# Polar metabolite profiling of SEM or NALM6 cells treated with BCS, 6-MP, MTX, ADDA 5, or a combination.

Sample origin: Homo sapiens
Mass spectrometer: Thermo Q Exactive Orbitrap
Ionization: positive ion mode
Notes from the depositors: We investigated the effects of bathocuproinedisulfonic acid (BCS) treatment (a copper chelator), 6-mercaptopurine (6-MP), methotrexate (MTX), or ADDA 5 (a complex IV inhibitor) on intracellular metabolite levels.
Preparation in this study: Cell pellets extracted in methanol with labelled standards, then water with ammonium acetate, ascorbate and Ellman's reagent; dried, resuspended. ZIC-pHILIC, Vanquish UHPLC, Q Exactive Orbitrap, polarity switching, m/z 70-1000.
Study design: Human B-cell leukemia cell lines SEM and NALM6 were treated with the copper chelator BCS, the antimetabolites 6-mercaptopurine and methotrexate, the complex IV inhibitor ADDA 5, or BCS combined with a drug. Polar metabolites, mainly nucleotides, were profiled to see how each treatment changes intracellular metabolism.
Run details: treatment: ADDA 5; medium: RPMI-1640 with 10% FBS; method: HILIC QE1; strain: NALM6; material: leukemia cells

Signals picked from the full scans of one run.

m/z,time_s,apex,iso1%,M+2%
451.118,875,3.9e4,-,-
121.028,875,3.4e4,-,-
364.022,875,3.3e4,-,-
209.153,875,3.0e4,-,-
135.055,877,3.8e4,-,-
186.944,877,3.6e4,-,-
180.029,879,3.5e4,-,-
322.031,879,2.9e4,-,-
519.259,880,9.9e4,-,-
110.071,880,5.3e4,-,-
302.247,880,5.0e4,-,-
104.107,880,3.5e4,-,-
193.122,880,3.1e4,-,-
208.060,880,3.0e4,-,-
76.039,882,4.4e5,-,-
165.066,882,6.3e4,-,-
525.280,882,5.0e4,-,-
219.174,882,4.3e4,-,-
177.127,882,4.0e4,-,-
118.090,882,3.7e4,-,-
118.050,882,3.4e4,-,-
193.133,882,3.1e4,-,-
595.243,882,3.0e4,-,-
119.085,885,2.6e5,-,-
399.346,885,4.7e4,-,-
183.101,885,3.3e4,-,-
118.079,887,2.0e5,-,-
710.220,887,7.0e4,-,-
178.050,887,5.8e4,-,-
206.055,887,3.9e4,-,-
186.039,887,3.9e4,-,-
308.167,887,3.8e4,-,-
272.185,887,3.3e4,-,-
153.102,887,3.1e4,-,-
145.133,888,4.5e4,-,-
121.076,888,3.3e4,-,-
159.099,888,3.1e4,-,-
157.170,892,1.4e5,-,-
445.382,892,7.3e4,-,-
180.109,892,6.6e4,-,-
132.065,892,5.1e4,-,-
179.045,892,4.9e4,-,-
157.080,892,4.6e4,-,-
185.055,892,4.4e4,-,-
234.917,892,4.3e4,-,-
147.168,892,4.1e4,-,-
145.170,892,4.0e4,-,-
172.096,892,3.9e4,-,-
244.932,892,3.0e4,-,-
162.066,892,3.0e4,-,-
709.934,893,8.7e4,-,-
288.195,893,4.9e4,-,-
330.336,893,4.3e4,-,-
174.997,893,4.1e4,-,-
485.219,893,3.4e4,-,-
468.240,893,3.3e4,-,-
124.082,897,1.6e5,-,-
710.363,897,3.6e4,-,-
97.039,897,3.1e4,-,-
427.947,900,3.8e4,-,-
354.152,900,3.1e4,-,-
211.078,900,2.9e4,-,-
119.085,902,2.2e5,-,-
321.912,902,3.6e4,-,-
172.169,902,3.5e4,-,-
176.139,903,1.8e5,-,-
117.113,903,7.5e4,-,-
734.982,905,1.0e5,-,-
436.009,905,8.9e4,-,-
456.231,905,6.7e4,-,-
343.147,905,6.4e4,-,-
189.196,905,5.2e4,-,-
237.169,905,4.7e4,-,-
135.055,905,4.6e4,-,-
194.044,905,4.5e4,-,-
164.084,905,4.4e4,-,-
165.067,905,4.1e4,-,-
224.055,905,3.2e4,-,-
216.086,905,3.1e4,-,-
215.139,905,2.9e4,-,-
156.076,907,5.7e5,-,-
147.076,907,2.0e5,-,-
414.027,907,1.9e5,-,-
449.337,907,1.1e5,35,-
270.148,907,1.0e5,-,-
367.093,907,6.9e4,-,-
257.932,907,5.1e4,-,-
115.086,907,3.4e4,-,-
273.253,907,3.3e4,-,-
444.379,908,2.4e5,-,-
166.071,908,2.0e5,-,-
548.228,908,4.6e4,-,-
198.017,908,3.7e4,-,-
352.168,908,3.6e4,-,-
127.061,910,5.7e4,-,-
118.090,910,4.7e4,-,-
213.123,910,3.0e4,-,-
129.102,910,2.9e4,-,-
503.230,911,7.8e4,-,-
424.965,911,7.8e4,-,-
436.222,913,7.5e4,-,-
478.919,913,6.2e4,-,-
196.133,913,5.1e4,-,-
322.031,913,4.6e4,-,-
244.088,913,4.5e4,-,-
326.105,913,3.8e4,-,-
118.050,913,3.7e4,-,-
427.166,913,2.9e4,-,-
456.938,915,4.7e5,20,9
430.000,915,4.4e5,17,-
114.066,915,1.1e5,-,-
412.389,915,9.1e4,-,-
450.930,915,7.9e4,-,-
709.790,915,6.4e4,-,-
439.224,915,5.1e4,-,-
82.014,915,3.8e4,-,-
140.045,915,3.8e4,-,-
190.034,915,3.8e4,-,-
377.984,915,3.6e4,-,-
475.969,915,3.5e4,-,-
453.016,915,3.1e4,-,-
119.085,916,3.0e5,-,-
434.956,916,1.6e5,-,-
302.243,916,1.3e5,-,-
286.248,916,1.2e5,-,-
202.071,916,4.8e4,-,-
221.076,916,4.4e4,-,-
846.920,916,3.9e4,-,-
123.117,916,3.7e4,-,-
121.039,916,3.0e4,-,-
182.117,920,3.2e4,-,-
428.384,921,1.2e5,-,-
472.911,921,7.8e4,-,-
134.056,923,4.7e4,-,-
330.336,924,3.4e4,-,-
384.159,924,2.8e4,-,-
396.162,926,3.5e4,-,-
213.123,926,3.2e4,-,-
118.090,928,4.6e4,-,-
176.082,928,3.2e4,-,-
525.279,928,3.2e4,-,-
368.165,929,6.9e4,-,-
374.362,929,4.5e4,-,-
158.081,929,4.3e4,-,-
72.044,929,4.0e4,-,-
215.102,929,4.0e4,-,-
155.118,929,3.6e4,-,-
209.164,929,3.5e4,-,-
295.211,929,3.2e4,-,-
164.034,929,3.1e4,-,-
182.009,931,3.8e4,-,-
354.336,931,3.3e4,-,-
167.034,931,3.1e4,-,-
749.993,933,1.4e5,34,-
205.060,933,3.7e4,-,-
140.070,934,3.5e4,-,-
123.091,936,4.8e4,-,-
236.164,936,2.9e4,-,-
244.932,938,4.7e4,-,-
239.012,938,3.7e4,-,-
140.959,938,3.5e4,-,-
827.919,938,3.0e4,-,-
175.122,938,2.9e4,-,-
158.081,939,3.5e4,-,-
126.066,939,3.2e4,-,-
185.055,941,3.6e4,-,-
116.045,942,1.6e5,-,-
204.170,942,3.6e4,-,-
207.097,944,2.0e5,-,-
830.969,944,5.6e4,-,-
227.211,944,4.1e4,-,-
127.061,944,3.0e4,-,-
372.237,946,4.0e4,-,-
452.880,946,3.9e4,-,-
222.148,946,3.6e4,-,-
98.096,947,5.0e4,-,-
118.090,947,4.8e4,-,-
169.086,947,4.5e4,-,-
219.174,947,4.1e4,-,-
182.009,947,3.6e4,-,-
240.142,947,3.5e4,-,-
164.084,947,3.4e4,-,-
304.899,947,3.4e4,-,-
127.086,947,3.2e4,-,-
199.169,947,3.2e4,-,-
89.060,947,3.0e4,-,-
189.087,949,1.2e5,-,-
442.036,949,5.4e4,-,-
226.159,949,5.3e4,-,-
203.223,949,5.2e4,-,-
227.127,949,4.1e4,-,-
167.034,949,3.5e4,-,-
117.070,949,3.0e4,-,-
321.912,951,4.4e4,-,-
166.086,951,4.0e4,-,-
143.118,951,2.9e4,-,-
710.220,952,6.5e4,-,-
508.002,952,5.3e4,-,-
322.910,952,4.5e4,-,-
314.196,952,4.1e4,-,-
